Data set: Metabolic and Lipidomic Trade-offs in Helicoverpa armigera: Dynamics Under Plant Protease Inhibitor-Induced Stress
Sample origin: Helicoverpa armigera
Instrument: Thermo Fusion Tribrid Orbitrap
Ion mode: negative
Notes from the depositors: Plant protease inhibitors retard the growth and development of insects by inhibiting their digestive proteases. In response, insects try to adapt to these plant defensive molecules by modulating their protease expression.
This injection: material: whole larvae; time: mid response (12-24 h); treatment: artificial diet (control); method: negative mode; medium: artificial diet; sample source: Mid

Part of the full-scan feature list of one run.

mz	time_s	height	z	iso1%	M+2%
390.881	365	1.1e4	-	-	-
534.318	365	1.0e4	-	-	-
757.454	367	5.7e4	1	42	-
711.448	367	2.0e4	1	48	-
747.425	367	1.7e4	1	45	33
519.312	367	1.2e4	1	50	-
774.444	367	9.5e3	-	-	-
448.860	367	8.5e3	-	-	-
367.264	369	1.4e4	-	-	-
490.330	369	1.3e4	-	-	-
920.478	369	9.3e3	-	-	-
627.425	369	8.7e3	-	-	-
402.301	371	2.1e4	1	35	-
380.166	371	1.8e4	-	-	-
494.325	371	1.0e4	-	-	-
255.160	372	1.0e4	-	-	-
755.146	374	1.1e4	-	-	-
391.897	374	1.0e4	-	-	-
577.318	374	1.0e4	-	-	-
493.338	374	9.5e3	-	-	-
572.852	375	4.0e4	-	-	-
477.304	375	3.3e4	1	34	-
401.925	375	3.1e4	-	-	-
719.522	375	2.6e4	1	48	-
369.301	375	1.7e4	-	-	-
529.869	375	1.3e4	-	-	-
360.974	375	1.3e4	-	-	-
723.554	377	1.3e4	1	62	-
569.385	377	9.5e3	-	-	-
534.862	377	9.0e3	-	-	-
380.317	379	3.2e4	1	25	-
408.161	379	2.0e4	-	-	-
564.937	379	1.3e4	-	-	-
428.962	379	1.2e4	-	-	-
664.828	379	8.5e3	-	-	-
504.865	380	3.6e4	-	-	-
537.901	380	3.0e4	-	-	-
507.876	380	1.6e4	-	-	-
919.475	380	1.4e4	-	-	-
595.859	380	1.0e4	-	-	-
712.839	380	1.0e4	-	-	-
531.884	380	9.0e3	-	-	-
380.872	380	8.7e3	-	-	-
458.869	382	2.0e4	-	-	-
366.875	382	1.4e4	-	-	-
265.951	382	1.4e4	-	-	-
461.881	382	1.1e4	-	-	-
719.859	382	8.1e3	-	-	-
561.358	384	3.8e4	1	34	-
469.913	384	3.4e4	-	-	-
551.329	384	2.5e4	1	34	42
675.336	384	1.8e4	1	42	-
576.864	384	1.6e4	-	-	-
643.265	384	8.2e3	-	-	-
605.888	386	2.6e4	-	-	-
570.837	386	2.0e4	-	-	-
499.252	386	1.1e4	-	-	-
432.865	387	3.1e4	-	-	-
567.261	387	2.4e4	1	38	-
333.938	387	2.3e4	-	-	-
459.884	387	1.4e4	-	-	-
808.834	387	1.4e4	-	-	-
528.853	387	1.2e4	-	-	-
632.924	387	9.5e3	-	-	-
597.856	387	8.8e3	-	-	-
491.934	387	8.5e3	-	-	-
718.856	389	4.8e4	-	-	-
483.279	389	3.8e4	1	32	-
428.317	389	2.9e4	1	27	-
475.339	389	2.8e4	1	26	-
296.890	389	1.8e4	-	-	-
635.417	389	1.2e4	-	-	-
663.847	389	9.7e3	-	-	-
704.816	391	2.2e4	-	-	-
772.803	391	1.5e4	-	-	-
644.852	391	1.3e4	-	-	-
574.849	391	1.2e4	-	-	-
323.909	391	8.6e3	-	-	-
668.841	392	8.9e3	-	-	-
381.280	392	8.6e3	-	-	-
640.840	394	2.8e4	-	-	-
708.827	394	2.2e4	-	-	-
662.829	394	1.8e4	-	-	-
776.815	394	1.6e4	-	-	-
774.800	394	1.0e4	-	-	-
658.890	394	1.0e4	-	-	-
588.826	394	9.6e3	-	-	-
844.802	394	9.1e3	-	-	-
443.866	394	9.1e3	-	-	-
802.817	394	8.8e3	-	-	-
852.816	394	8.8e3	-	-	-
292.987	394	8.6e3	-	-	-
714.844	395	6.1e4	1	14	28
792.860	395	5.6e4	-	-	-
701.351	395	4.7e4	1	37	-
782.832	395	4.0e4	-	-	-
786.844	395	3.1e4	1	19	-
648.853	395	2.7e4	-	-	-
368.317	395	2.3e4	1	23	-
698.799	395	9.4e3	-	-	-
702.878	395	8.4e3	-	-	-
604.364	397	2.3e4	1	34	-
526.856	397	2.2e4	-	-	-
594.843	397	2.1e4	-	-	-
874.546	397	2.1e4	1	58	-
362.283	397	2.0e4	-	-	-
638.825	397	2.0e4	-	-	-
541.368	397	1.6e4	1	42	-
367.907	397	1.4e4	-	-	-
734.830	397	1.4e4	-	-	-
298.887	397	1.3e4	-	-	-
697.454	397	1.0e4	-	-	-
580.345	397	1.0e4	-	-	-
798.804	397	1.0e4	-	-	-
596.840	397	9.8e3	-	-	-
364.280	397	9.0e3	-	-	-
858.551	399	3.6e4	1	56	-
860.848	399	2.8e4	-	-	-
669.281	399	2.0e4	1	36	-
854.831	399	1.6e4	-	-	-
372.312	399	1.5e4	-	-	-
928.835	399	1.4e4	-	-	-
673.876	399	1.3e4	-	-	-
635.291	399	1.2e4	-	-	-
840.790	399	9.2e3	-	-	-
850.819	400	2.2e4	-	-	-
784.829	400	1.5e4	-	-	-
706.812	400	1.4e4	-	-	-
496.949	400	1.4e4	-	-	-
636.828	402	2.6e4	-	-	-
918.806	402	1.1e4	-	-	-
741.864	402	9.2e3	-	-	-
710.824	402	8.6e3	-	-	-
721.538	404	3.6e4	1	47	-
596.394	404	2.2e4	1	32	-
730.816	404	1.5e4	-	-	-
805.242	405	3.2e4	1	35	-
873.230	405	2.0e4	1	46	-
550.282	405	1.6e4	-	-	-
941.217	405	1.5e4	1	44	-
435.894	405	1.1e4	-	-	-
795.214	405	1.1e4	-	-	-
465.285	405	8.5e3	-	-	-
669.267	407	6.3e4	1	30	-
737.255	407	4.6e4	1	27	-
500.396	407	2.0e4	1	41	-
522.915	407	1.6e4	-	-	-
659.238	407	1.4e4	-	-	-
591.251	407	1.2e4	-	-	-
1009.204	407	1.1e4	-	-	-
849.585	407	1.0e4	-	-	-
727.226	407	1.0e4	-	-	-
863.200	407	8.5e3	-	-	-
643.851	407	8.3e3	-	-	-
591.321	409	2.6e4	-	-	-
523.263	409	1.6e4	-	-	-
356.166	409	1.3e4	-	-	-
559.250	409	8.6e3	-	-	-
307.192	409	8.5e3	-	-	-
439.888	411	1.8e4	-	-	-
663.158	411	1.6e4	-	-	-
589.448	412	5.4e4	1	40	-
494.334	412	5.1e4	1	25	-
551.305	412	2.6e4	1	32	-
475.328	412	2.1e4	1	33	-
856.534	412	1.9e4	1	37	-
627.295	412	1.8e4	1	30	-
499.364	412	1.5e4	-	-	-
527.183	412	1.4e4	-	-	-
474.286	412	1.3e4	-	-	-
525.380	412	1.3e4	-	-	-
328.168	412	1.2e4	-	-	-
608.397	412	1.1e4	-	-	-
462.321	412	1.1e4	-	-	-
329.153	412	1.1e4	-	-	-
257.052	412	1.1e4	-	-	-
514.375	412	1.1e4	-	-	-
420.251	412	1.1e4	-	-	-
855.527	412	1.0e4	-	-	-
799.133	412	1.0e4	-	-	-
657.422	412	9.2e3	-	-	-
478.331	412	8.9e3	-	-	-
709.490	412	8.7e3	-	-	-
571.353	412	8.6e3	-	-	-
693.495	412	8.5e3	-	-	-
311.202	412	8.3e3	-	-	-
711.506	412	8.2e3	-	-	-
400.156	414	7.2e4	1	18	-
583.401	414	6.8e4	1	38	9
594.396	414	5.9e4	1	34	-
591.464	414	5.4e4	1	43	-
361.163	414	5.1e4	1	24	-
309.171	414	5.0e4	-	-	-
374.132	414	2.7e4	-	-	-
433.113	414	2.5e4	-	-	-
381.161	414	2.5e4	-	-	-
423.146	414	2.3e4	-	-	-
236.105	414	2.2e4	-	-	-
442.166	414	2.1e4	-	-	-
427.114	414	2.1e4	-	-	-
431.112	414	2.1e4	-	-	-
430.114	414	2.0e4	-	-	-
384.161	414	1.7e4	-	-	-
770.499	414	1.5e4	1	46	-
485.283	414	1.5e4	-	-	-
769.500	414	1.4e4	-	-	-
257.176	414	1.4e4	-	-	-
429.113	414	1.3e4	-	-	-
560.311	414	1.3e4	-	-	-
329.233	414	1.2e4	-	-	-
510.154	414	1.2e4	-	-	-
376.129	414	1.1e4	-	-	-
435.115	414	1.1e4	-	-	-
432.114	414	1.1e4	-	-	-
837.486	414	1.1e4	1	49	-
599.395	414	8.9e3	-	-	-
338.197	416	5.3e4	1	33	-
353.164	416	3.0e4	1	18	-
439.318	416	2.0e4	-	-	-
301.238	416	2.0e4	-	-	-
695.283	416	1.3e4	-	-	-
429.151	416	1.2e4	-	-	-
731.145	416	1.2e4	-	-	-
367.247	416	1.2e4	-	-	-
235.926	416	1.1e4	-	-	-
459.195	416	9.7e3	-	-	-
437.304	416	8.6e3	-	-	-
353.270	418	3.3e4	1	23	-
447.333	418	1.5e4	-	-	-
763.537	418	1.2e4	-	-	-
323.220	418	1.2e4	-	-	-
595.170	418	1.1e4	-	-	-
642.350	418	1.1e4	-	-	-
429.289	418	9.2e3	-	-	-
371.153	420	5.7e4	1	15	-
1011.460	420	1.1e4	-	-	-
668.392	420	9.8e3	-	-	-
575.864	420	9.7e3	-	-	-
508.341	421	2.6e4	1	36	-
943.472	421	1.6e4	-	-	-
459.348	421	1.1e4	-	-	-
228.903	421	8.1e3	-	-	-
875.532	423	6.1e4	1	58	20
383.317	423	1.4e4	-	-	-
533.235	423	1.2e4	-	-	-
723.554	423	9.6e3	-	-	-
481.333	425	2.0e4	1	38	-
456.219	425	1.6e4	-	-	-
636.407	427	3.5e4	1	41	-
905.543	427	3.2e4	1	57	-
873.516	427	3.0e4	1	60	-
895.514	427	1.7e4	1	70	-
649.480	427	1.3e4	-	-	-
620.412	427	1.3e4	-	-	-
485.211	427	1.2e4	-	-	-
860.566	428	6.3e4	1	42	-
859.536	428	3.8e4	1	55	16
473.283	428	3.1e4	-	-	-
265.148	428	2.9e4	-	-	-
536.372	428	2.0e4	-	-	-
407.177	428	2.0e4	-	-	-
459.128	428	2.0e4	-	-	-
563.505	428	1.8e4	-	-	-
456.129	428	1.6e4	-	-	-
523.089	428	1.6e4	-	-	-
400.148	428	1.4e4	-	-	-
449.161	428	1.4e4	-	-	-
474.323	428	1.3e4	-	-	-
457.128	428	1.2e4	-	-	-
553.199	428	1.2e4	-	-	-
689.174	428	1.1e4	-	-	-
410.177	428	1.1e4	-	-	-
944.476	428	1.0e4	-	-	-
453.130	428	1.0e4	-	-	-
621.186	428	9.1e3	-	-	-
662.422	430	7.2e4	1	48	11
426.172	430	5.0e4	1	18	-
593.479	430	3.6e4	-	-	-
609.474	430	3.2e4	1	41	-
379.180	430	2.3e4	-	-	-
646.427	430	2.0e4	1	54	-
468.182	430	1.7e4	-	-	-
505.336	430	1.5e4	-	-	-
527.338	430	1.3e4	1	45	-
651.376	430	1.1e4	-	-	-
928.554	430	1.0e4	-	-	-
458.130	430	9.2e3	-	-	-
283.255	430	8.4e3	-	-	-
993.595	432	4.4e4	1	77	20
397.169	432	4.3e4	-	-	-
615.331	432	2.7e4	1	42	25
395.244	432	2.4e4	-	-	-
983.566	432	2.3e4	1	49	26
773.518	432	1.2e4	-	-	-
575.374	432	1.1e4	-	-	-
328.257	432	9.1e3	-	-	-
536.170	432	8.7e3	-	-	-
537.279	434	1.2e4	-	-	-
673.254	434	8.6e3	-	-	-
615.295	436	7.4e4	1	29	-
819.258	436	2.7e4	1	35	-
525.335	436	1.3e4	1	26	-
955.232	436	1.1e4	1	57	-
619.458	436	9.3e3	-	-	-
683.283	437	5.2e4	1	39	-
751.270	437	4.0e4	1	30	-
327.254	437	3.8e4	-	-	-
887.245	437	2.3e4	1	26	-
261.135	437	1.8e4	-	-	-
675.496	437	1.5e4	1	47	-
535.181	437	1.1e4	-	-	-
440.224	437	1.1e4	-	-	-
840.540	437	1.0e4	-	-	-
746.499	437	9.2e3	-	-	-
532.182	437	8.3e3	-	-	-
349.236	439	3.4e4	1	23	-
723.595	439	2.4e4	1	60	-
310.174	439	9.9e3	-	-	-
780.522	439	9.8e3	1	67	-
757.161	439	8.8e3	-	-	-
420.297	439	8.7e3	-	-	-
385.939	441	4.1e4	1	34	-
613.542	441	2.2e4	1	40	-
473.221	441	1.3e4	-	-	-
825.149	441	1.0e4	-	-	-
559.308	443	3.5e4	1	31	-
641.164	443	1.1e4	-	-	-
763.270	443	1.0e4	-	-	-
706.186	443	8.8e3	-	-	-
341.270	444	2.0e4	-	-	-
627.295	444	1.9e4	1	30	-
695.522	444	1.8e4	1	45	-
315.254	444	1.7e4	-	-	-
695.283	444	1.5e4	1	37	-
318.952	444	1.2e4	-	-	-
581.370	446	1.1e4	-	-	-
341.146	448	8.9e3	-	-	-
769.499	450	2.7e4	-	-	-
657.889	450	2.5e4	-	-	-
905.473	450	1.4e4	1	40	-
837.486	450	1.3e4	1	62	-
973.461	450	9.5e3	-	-	-
774.800	450	8.1e3	-	-	-
718.856	451	3.7e4	-	-	-
929.579	451	1.3e4	1	67	-
876.561	451	1.1e4	1	54	-
605.454	451	9.5e3	-	-	-
269.140	451	8.3e3	-	-	-
579.873	453	1.6e4	-	-	-
421.311	453	1.4e4	-	-	-
788.509	453	1.0e4	-	-	-
798.804	453	9.0e3	-	-	-
721.538	455	2.9e4	1	47	-
860.848	455	2.7e4	-	-	-
786.844	455	2.1e4	1	24	-
782.832	457	3.8e4	1	13	-
481.336	457	2.5e4	1	36	-
708.827	457	1.4e4	-	-	-
697.539	457	1.3e4	-	-	-
571.437	457	1.3e4	-	-	-
595.859	457	9.9e3	-	-	-
852.817	457	8.3e3	-	-	-
977.600	459	2.3e4	-	-	-
931.595	459	1.2e4	1	62	-
734.830	459	1.1e4	-	-	-
723.554	460	2.5e4	1	67	-
737.522	462	5.1e4	1	48	14
825.242	462	1.3e4	-	-	-
560.333	462	1.2e4	-	-	-
567.463	462	1.2e4	-	-	-
595.293	464	5.6e4	1	29	-
969.249	464	5.0e4	1	46	17
619.283	464	4.9e4	1	35	33
493.315	464	4.4e4	1	36	-
685.263	464	2.0e4	-	-	-
691.282	464	1.9e4	1	34	-
663.281	464	1.8e4	1	31	-
1027.207	464	1.8e4	1	39	-
959.220	464	1.7e4	-	-	-
1145.636	464	1.7e4	1	66	-
759.269	464	1.6e4	1	41	-
824.249	464	1.6e4	-	-	-
623.294	464	1.5e4	-	-	-
895.244	464	1.2e4	-	-	-
851.645	464	1.1e4	-	-	-
963.232	464	1.0e4	-	-	-
753.250	464	8.8e3	-	-	-
687.270	466	5.0e4	1	38	29
755.258	466	4.1e4	1	35	33
925.514	466	3.4e4	-	-	-
1037.236	466	3.3e4	1	47	-
1009.662	466	2.7e4	1	74	39
397.333	466	2.4e4	-	-	-
891.232	466	2.2e4	1	48	52
987.680	466	2.2e4	1	86	-
1077.649	466	1.6e4	1	60	-
597.381	466	1.5e4	1	36	-
713.273	466	1.4e4	-	-	-
645.285	466	1.3e4	-	-	-
577.297	466	1.2e4	-	-	-
